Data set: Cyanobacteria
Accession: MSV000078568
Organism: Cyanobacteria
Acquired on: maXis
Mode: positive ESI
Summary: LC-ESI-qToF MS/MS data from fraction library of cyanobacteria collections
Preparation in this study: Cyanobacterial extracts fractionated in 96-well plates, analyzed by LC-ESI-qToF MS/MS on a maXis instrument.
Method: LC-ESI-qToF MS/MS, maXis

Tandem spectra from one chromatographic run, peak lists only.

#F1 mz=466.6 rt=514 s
strong (>30%): 466.5
medium (5-30%): 260.9 306.9 327.9 391.2 434.3 463.8 465.0 466.3 466.6

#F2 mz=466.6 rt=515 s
strong (>30%): 466.5
medium (5-30%): 128.2 157.1 170.2 240.5 264.9 296.7 397.7 463.3 463.8

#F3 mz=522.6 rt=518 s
strong (>30%): 522.6
medium (5-30%): 326.9 487.3 498.5 522.5 523.0
weak (<5%): 129.0 133.0 317.8 519.4

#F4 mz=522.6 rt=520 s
strong (>30%): 522.6
medium (5-30%): 270.3 319.1 321.2 442.3 456.3 520.8
weak (<5%): 257.0 271.3 312.5

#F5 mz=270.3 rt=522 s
strong (>30%): 270.3
weak (<5%): 103.4 146.1 169.0 173.1 181.1 223.2 236.9 240.2 270.3

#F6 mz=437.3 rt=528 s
strong (>30%): 437.2
medium (5-30%): 121.1 231.1 232.1 253.9 351.2 385.8 390.9 434.3 435.1

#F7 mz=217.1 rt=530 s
strong (>30%): 217.1
medium (5-30%): 92.9 107.1 118.9 215.1 215.1 215.2
weak (<5%): 177.1

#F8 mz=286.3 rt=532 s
strong (>30%): 284.3 286.3
medium (5-30%): 78.3 102.1 127.1 144.1 146.1 167.1 188.0 220.9

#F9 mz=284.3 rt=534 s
strong (>30%): 284.3
weak (<5%): 80.3 102.1 181.2 194.2 217.1 265.3 267.2 268.1 268.3

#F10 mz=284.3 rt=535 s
strong (>30%): 284.3
weak (<5%): 52.8 102.1 115.1 136.1 137.1 143.1 187.2 268.3 284.3

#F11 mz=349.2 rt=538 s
strong (>30%): 349.2
medium (5-30%): 141.5 153.1 218.2 230.3 279.1 284.8 311.2 349.3 349.3

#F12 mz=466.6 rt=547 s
strong (>30%): 466.5
medium (5-30%): 130.0 242.3 266.0 269.1 373.2 463.3 463.8 464.2 466.8

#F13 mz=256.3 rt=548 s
strong (>30%): 256.3
weak (<5%): 115.0 157.1 189.1 225.9 238.3 239.1 254.1 256.2 256.3

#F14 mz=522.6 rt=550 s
strong (>30%): 522.6
medium (5-30%): 297.2 301.1 506.6 520.3 522.3 522.4 522.5
weak (<5%): 256.3 522.3

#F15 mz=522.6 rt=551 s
strong (>30%): 522.6
medium (5-30%): 522.7
weak (<5%): 121.1 252.9 262.1 270.3 385.9 453.0 513.1 522.8

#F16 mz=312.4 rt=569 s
strong (>30%): 312.3
medium (5-30%): 61.5 68.6 223.1 240.9 255.8 265.1 292.1 302.9 310.3

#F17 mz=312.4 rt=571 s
strong (>30%): 312.3
medium (5-30%): 271.3 289.0 310.3 312.2
weak (<5%): 131.1 136.4 148.0 176.0 199.1

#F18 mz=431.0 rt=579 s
strong (>30%): 227.0
medium (5-30%): 51.9 227.1 229.0 358.8 369.8 415.3 429.3 431.3 431.3

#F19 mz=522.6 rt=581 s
strong (>30%): 522.6
weak (<5%): 227.0 234.0 270.3 314.9 356.9 369.6 519.3 519.8 522.4

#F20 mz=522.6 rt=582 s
strong (>30%): 522.6
weak (<5%): 104.0 184.9 270.3 319.2 329.6 388.8 409.3 422.8 519.8

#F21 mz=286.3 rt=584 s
strong (>30%): 286.3
medium (5-30%): 113.1 164.1 210.2 220.9 243.2 263.9 284.1 284.3 286.4

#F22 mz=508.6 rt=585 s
strong (>30%): 508.5
medium (5-30%): 134.0 218.9 256.3 275.1 307.9 369.9 468.2 506.8 508.8

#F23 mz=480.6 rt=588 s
strong (>30%): 480.5
medium (5-30%): 181.1 219.2 222.1 226.9 309.1 343.2 393.2 441.3 478.8

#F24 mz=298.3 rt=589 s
strong (>30%): 298.3
medium (5-30%): 69.0 177.1 184.9 201.9 252.9 257.2 298.2
weak (<5%): 241.2 245.0

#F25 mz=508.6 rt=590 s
strong (>30%): 508.5
medium (5-30%): 211.1 256.3 284.3 306.9 373.2 437.2 505.3 506.9 508.3

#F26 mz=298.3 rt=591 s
strong (>30%): 298.3
weak (<5%): 129.1 154.0 184.9 200.3 212.0 239.2 279.1 283.2 290.7

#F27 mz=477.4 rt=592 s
strong (>30%): 477.3
weak (<5%): 133.1 153.1 216.9 307.9 323.2 449.4 474.3 475.3 477.2

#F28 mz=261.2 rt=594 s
strong (>30%): 261.1
medium (5-30%): 98.0 153.0 193.1 227.4 243.1 259.1 259.3
weak (<5%): 187.1 259.1

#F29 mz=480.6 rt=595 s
strong (>30%): 480.6
medium (5-30%): 161.1 349.2 422.2 442.3 474.3 477.3 477.4 477.9 478.4

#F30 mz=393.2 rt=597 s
strong (>30%): 393.2
medium (5-30%): 196.1 227.0 351.1 355.2 355.8 362.2 391.1 391.2 393.3

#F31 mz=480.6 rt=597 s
strong (>30%): 480.5
medium (5-30%): 141.0 159.0 227.0 231.4 373.0 441.3 444.8 477.3 478.3

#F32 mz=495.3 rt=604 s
strong (>30%): 495.3
medium (5-30%): 159.0 227.0 362.9 492.5
weak (<5%): 290.9 425.3 437.2 451.8 492.8

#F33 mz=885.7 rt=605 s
strong (>30%): 413.3 495.3 496.3
medium (5-30%): 227.0 414.3 497.3 885.6
weak (<5%): 362.9 415.3 815.5

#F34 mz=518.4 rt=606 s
strong (>30%): 270.3 451.4 473.3
medium (5-30%): 223.0 227.0 305.1 361.2 452.4 474.3 518.6

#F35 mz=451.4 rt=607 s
strong (>30%): 413.3 451.4
medium (5-30%): 202.1 216.9 275.2 277.2 414.3 435.2 449.2 451.3

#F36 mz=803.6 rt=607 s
strong (>30%): 413.3 414.3
medium (5-30%): 159.0 227.0 301.1 415.3 499.9 734.5 799.5 803.5

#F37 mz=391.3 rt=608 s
strong (>30%): 391.3
medium (5-30%): 149.0
weak (<5%): 252.9 268.9 279.2 317.1 387.2 389.1 389.2 391.4

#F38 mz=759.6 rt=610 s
strong (>30%): 391.3
medium (5-30%): 189.1 226.9 279.2 293.3 362.9 378.4 392.3 393.3 759.5

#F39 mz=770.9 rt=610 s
strong (>30%): 227.0 362.9 430.9 498.9 634.9
medium (5-30%): 159.0 566.9 635.9 702.9 767.5

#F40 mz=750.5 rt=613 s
strong (>30%): 709.4 710.4 711.4
medium (5-30%): 159.0 296.3 693.4 712.4 713.4 746.9 747.5

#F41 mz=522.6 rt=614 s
strong (>30%): 522.6
weak (<5%): 184.9 232.1 268.3 270.3 320.9 370.2 456.8 503.3 522.7

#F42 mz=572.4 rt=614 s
strong (>30%): 572.4
medium (5-30%): 202.1 266.1 288.1 348.1 400.2 460.3 530.5 569.3 570.3

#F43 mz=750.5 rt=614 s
strong (>30%): 709.4 710.4 711.4
medium (5-30%): 130.0 217.1 266.0 678.6 712.4 746.9 747.9

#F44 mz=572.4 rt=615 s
strong (>30%): 572.4
medium (5-30%): 174.1 202.1 227.0 248.1 401.3 460.3 569.3 569.3 570.3

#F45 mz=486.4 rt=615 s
strong (>30%): 486.4
medium (5-30%): 226.9 282.9 486.3 486.5 486.8
weak (<5%): 230.2 377.3 417.3 483.3

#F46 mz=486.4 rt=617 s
strong (>30%): 486.4
medium (5-30%): 174.1 227.0 483.3 483.3 484.3 486.3 486.5
weak (<5%): 244.1 311.2

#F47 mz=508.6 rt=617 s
strong (>30%): 508.5
medium (5-30%): 256.3 264.9 283.2 284.3 421.2 438.3 484.5 505.3 508.3

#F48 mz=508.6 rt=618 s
strong (>30%): 508.5
medium (5-30%): 159.0 214.1 226.9 306.9 438.2 441.3 508.2 508.3 508.4

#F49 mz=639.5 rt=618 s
strong (>30%): 639.4
medium (5-30%): 169.1 215.1 301.1 363.9 569.3 618.6 637.4 637.4 639.3

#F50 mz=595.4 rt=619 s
strong (>30%): 595.4
medium (5-30%): 159.0 283.1 301.1 362.9 453.3 507.3 508.6 525.3 592.9

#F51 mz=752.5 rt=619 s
strong (>30%): 709.4 710.4 711.4
medium (5-30%): 245.1 347.2 430.9 472.8 693.3 712.4 713.4

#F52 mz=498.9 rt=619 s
strong (>30%): 227.0
medium (5-30%): 159.0 294.9 362.9 430.9 455.3 496.3 496.5 497.3 497.3

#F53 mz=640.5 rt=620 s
strong (>30%): 226.9 243.1 283.3 311.3 335.2 640.4
medium (5-30%): 75.6 377.2 638.4 640.6

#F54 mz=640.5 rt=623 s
strong (>30%): 122.1 283.3 569.3 640.4
medium (5-30%): 160.0 179.0 483.3 507.8 570.3 637.5

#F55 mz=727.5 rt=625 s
strong (>30%): 727.5
medium (5-30%): 159.0 184.9 252.9 320.9 362.9 590.8 625.8 725.8 727.6

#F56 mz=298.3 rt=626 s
strong (>30%): 298.3
medium (5-30%): 109.1 122.1 164.5 184.9 252.9 253.9 279.1 298.1

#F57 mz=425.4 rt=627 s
strong (>30%): 425.4
medium (5-30%): 175.1 215.1 242.3 315.1 353.3 386.1 423.2 425.3 425.5

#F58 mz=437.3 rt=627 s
strong (>30%): 437.2
medium (5-30%): 184.9 202.9 366.1 370.4 402.3 434.7 435.2 435.3 435.3

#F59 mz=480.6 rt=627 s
strong (>30%): 441.3 480.5
medium (5-30%): 97.1 228.2 243.3 249.1 256.3 442.3 462.3 480.5

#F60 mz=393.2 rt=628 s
strong (>30%): 393.2
medium (5-30%): 149.0 178.1 178.2 278.9 284.2 390.3 391.3 393.1 393.3
